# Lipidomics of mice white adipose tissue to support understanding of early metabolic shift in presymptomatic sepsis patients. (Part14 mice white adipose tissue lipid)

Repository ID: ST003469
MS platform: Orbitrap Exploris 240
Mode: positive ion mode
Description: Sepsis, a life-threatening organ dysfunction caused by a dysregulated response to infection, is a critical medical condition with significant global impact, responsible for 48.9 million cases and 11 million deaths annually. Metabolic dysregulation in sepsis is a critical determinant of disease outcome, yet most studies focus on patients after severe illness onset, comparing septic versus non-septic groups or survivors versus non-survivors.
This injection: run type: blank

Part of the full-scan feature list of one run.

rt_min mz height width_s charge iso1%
15.95 568.349 6.1e4 6 - -
15.95 614.410 6.1e4 3 - -
15.96 919.701 2.1e5 10 1 69
15.96 806.723 1.1e5 11 - -
15.96 301.141 8.5e4 82 - -
15.96 469.296 7.5e4 22 - -
15.96 251.047 6.1e4 23 - -
15.96 703.507 5.5e4 7 - -
15.97 926.801 1.2e5 9 - -
15.97 1035.681 6.9e4 69 - -
15.97 480.157 6.9e4 23 - -
15.97 447.118 6.7e4 24 - -
15.97 956.708 6.6e4 10 - -
15.97 836.218 5.9e4 25 - -
15.97 908.255 5.7e4 12 - -
15.97 357.147 5.2e4 18 - -
15.98 940.816 1.4e5 7 1 58
15.98 868.645 1.2e5 14 - -
15.98 806.590 9.1e4 5 - -
15.98 310.009 8.7e4 92 - -
15.98 436.400 6.6e4 22 - -
15.98 447.346 6.5e4 73 - -
15.98 998.289 6.2e4 47 - -
15.98 569.433 6.0e4 9 - -
15.98 579.361 5.6e4 5 - -
15.98 601.374 5.6e4 11 - -
15.98 480.426 5.5e4 12 - -
15.98 491.374 5.3e4 7 - -
15.99 1027.294 1.5e5 3 2 102
15.99 732.547 1.1e5 51 1 60
15.99 748.542 1.0e5 22 - -
15.99 642.479 7.9e4 25 - -
15.99 281.905 6.4e4 21 - -
15.99 659.480 6.3e4 22 - -
15.99 282.905 6.1e4 22 - -
15.99 841.617 5.9e4 6 - -
15.99 551.346 5.8e4 5 - -
16.00 278.893 1.5e5 276 - -
16.00 875.651 9.9e4 36 - -
16.00 898.665 7.6e4 7 - -
16.00 631.393 7.5e4 16 - -
16.00 801.588 7.5e4 9 - -
16.00 811.680 6.9e4 8 - -
16.00 1014.253 6.6e4 16 - -
16.00 798.925 6.4e4 7 - -
16.00 402.358 6.2e4 12 - -
16.00 414.868 6.0e4 15 - -
16.00 981.598 5.7e4 5 - -
16.00 993.742 5.3e4 9 - -
16.01 681.845 1.1e5 10 - -
16.01 1217.391 1.1e5 3 1 97
16.01 272.944 1.0e5 72 - -
16.01 722.737 7.7e4 7 - -
16.01 281.052 6.0e4 22 - -
16.01 291.253 5.8e4 5 - -
16.01 985.728 5.7e4 5 - -
16.01 497.425 5.6e4 12 - -
16.03 796.583 8.2e4 8 - -
16.03 1043.271 6.0e4 8 - -
16.03 760.059 5.8e4 10 - -
16.03 300.202 5.3e4 6 - -
16.03 362.926 5.1e4 5 - -
16.04 1391.399 1.8e5 4 - -
16.04 797.929 8.5e4 17 - -
16.04 585.444 7.4e4 4 - -
16.04 832.738 7.3e4 7 - -
16.04 578.437 6.7e4 9 - -
16.04 595.874 6.2e4 9 - -
16.04 1013.751 5.4e4 6 - -
16.05 774.667 1.1e5 5 - -
16.05 745.547 8.8e4 28 - -
16.05 876.531 7.9e4 24 - -
16.05 557.348 7.2e4 41 - -
16.05 279.159 5.4e4 17 - -
16.05 613.164 5.0e4 8 - -
16.06 789.637 1.2e5 7 1 61
16.06 773.657 1.1e5 4 - -
16.06 1130.332 8.3e4 11 - -
16.06 717.441 6.6e4 64 - -
16.07 810.755 1.3e5 15 1 50
16.07 847.823 9.8e4 5 - -
16.07 543.842 6.7e4 15 - -
16.08 920.912 1.2e5 5 1 47
16.08 950.874 9.2e4 5 - -
16.08 806.593 6.5e4 3 - -
16.09 794.723 1.6e5 9 1 64
16.09 894.810 1.0e5 6 1 65
16.10 372.244 5.3e4 14 - -
16.11 799.678 1.2e5 8 1 40
16.11 1063.801 1.1e5 3 2 123
16.11 847.758 8.9e4 11 - -
16.11 850.784 8.0e4 13 - -
16.11 815.651 5.7e4 5 - -
16.11 557.446 5.2e4 9 - -
16.12 1007.725 8.0e4 24 - -
16.12 820.602 6.4e4 6 - -
16.12 1043.271 5.6e4 4 - -
16.14 825.696 1.1e5 9 - -
16.14 874.870 7.2e4 4 - -
16.14 947.960 7.1e4 3 - -
16.14 1073.301 5.4e4 8 - -
16.15 820.739 1.9e5 10 1 59
16.15 928.833 1.3e5 6 1 74
16.15 876.800 1.1e5 10 1 55
16.15 851.710 7.3e4 9 - -
16.15 848.767 6.9e4 5 - -
16.15 841.668 6.6e4 8 - -
16.15 673.414 5.5e4 16 - -
16.15 571.430 5.0e4 6 - -
16.16 877.725 1.6e5 5 1 53
16.16 846.755 1.5e5 11 - -
16.16 903.740 1.3e5 6 1 71
16.16 893.702 9.9e4 5 - -
16.16 743.544 7.4e4 5 - -
16.16 836.621 6.6e4 6 - -
16.16 862.785 5.7e4 6 - -
16.17 919.716 1.1e5 5 - -
16.17 940.828 8.5e4 5 - -
16.17 612.375 7.2e4 16 - -
16.17 914.816 5.4e4 3 - -
16.18 954.846 1.4e5 7 - -
16.18 736.754 1.1e5 7 1 58
16.18 780.779 8.4e4 8 - -
16.18 832.609 8.1e4 17 - -
16.18 1071.790 7.7e4 13 - -
16.18 477.302 6.8e4 12 - -
16.18 573.359 5.2e4 11 - -
16.19 1043.773 7.7e4 14 - -
16.19 937.571 6.7e4 73 - -
16.19 585.443 6.4e4 10 - -
16.19 1293.404 6.3e4 3 - -
16.19 609.881 5.0e4 5 - -
16.20 787.678 2.1e5 9 1 66
16.20 1465.419 1.3e5 3 - -
16.20 653.408 6.0e4 11 - -
16.20 701.598 5.9e4 14 - -
16.20 595.372 5.5e4 11 - -
16.20 224.956 5.4e4 7 - -
16.21 1480.455 2.0e5 3 1 146
16.21 803.652 1.3e5 9 1 48
16.21 643.151 7.1e4 5 - -
16.21 749.548 6.9e4 17 - -
16.21 820.277 6.2e4 13 - -
16.21 571.429 5.4e4 6 - -
16.22 927.689 7.3e4 14 - -
16.22 875.318 7.0e4 9 - -
16.22 830.608 7.0e4 5 - -
16.22 1090.740 6.3e4 5 - -
16.22 934.027 5.5e4 5 - -
16.22 257.197 5.4e4 10 - -
16.22 993.743 5.2e4 5 - -
16.22 865.529 5.0e4 3 - -
16.23 813.694 9.8e4 7 1 63
16.23 890.649 6.4e4 9 - -
16.23 893.299 5.9e4 8 - -
16.26 808.738 1.7e5 9 1 57
16.26 902.815 9.9e4 11 - -
16.26 1100.812 8.8e4 5 2 112
16.26 298.083 6.0e4 5 - -
16.26 848.630 5.7e4 5 - -
16.27 776.571 9.0e4 10 - -
16.27 864.800 8.6e4 10 - -
16.27 701.410 7.0e4 4 - -
16.27 829.669 5.8e4 5 - -
16.28 947.732 1.2e5 7 1 65
16.28 615.454 6.2e4 18 - -
16.28 909.555 5.6e4 10 - -
16.28 414.868 4.9e4 5 - -
16.29 931.758 1.9e5 7 1 54
16.29 839.710 6.9e4 5 - -
16.29 890.817 6.6e4 5 - -
16.29 371.163 6.1e4 10 - -
16.29 280.890 5.2e4 3 - -
16.30 982.865 1.7e5 5 1 57
16.30 371.227 5.1e4 6 - -
16.31 1034.678 1.1e5 59 - -
16.31 760.225 9.8e4 38 - -
16.33 892.543 1.8e5 442 - -
16.33 658.510 1.8e5 10 - -
16.33 396.332 1.7e5 45 - -
16.33 390.401 1.5e5 9 - -
16.33 894.997 1.4e5 7 - -
16.33 549.416 1.4e5 8 - -
16.33 757.556 1.3e5 4 - -
16.33 701.193 1.3e5 11 - -
16.33 746.558 1.0e5 10 - -
16.33 350.254 7.4e4 25 - -
16.34 616.462 2.2e5 7 - -
16.34 440.358 2.2e5 283 - -
16.34 558.422 1.8e5 109 - -
16.34 859.628 1.8e5 7 - -
16.34 791.588 1.8e5 7 - -
16.34 849.519 1.7e5 6 - -
16.34 810.604 1.6e5 15 2 84
16.34 672.241 1.6e5 12 - -
16.34 749.551 1.6e5 6 - -
16.34 790.587 1.6e5 5 - -
16.34 744.453 1.5e5 263 - -
16.34 782.083 1.5e5 7 - -
16.34 926.687 1.3e5 7 - -
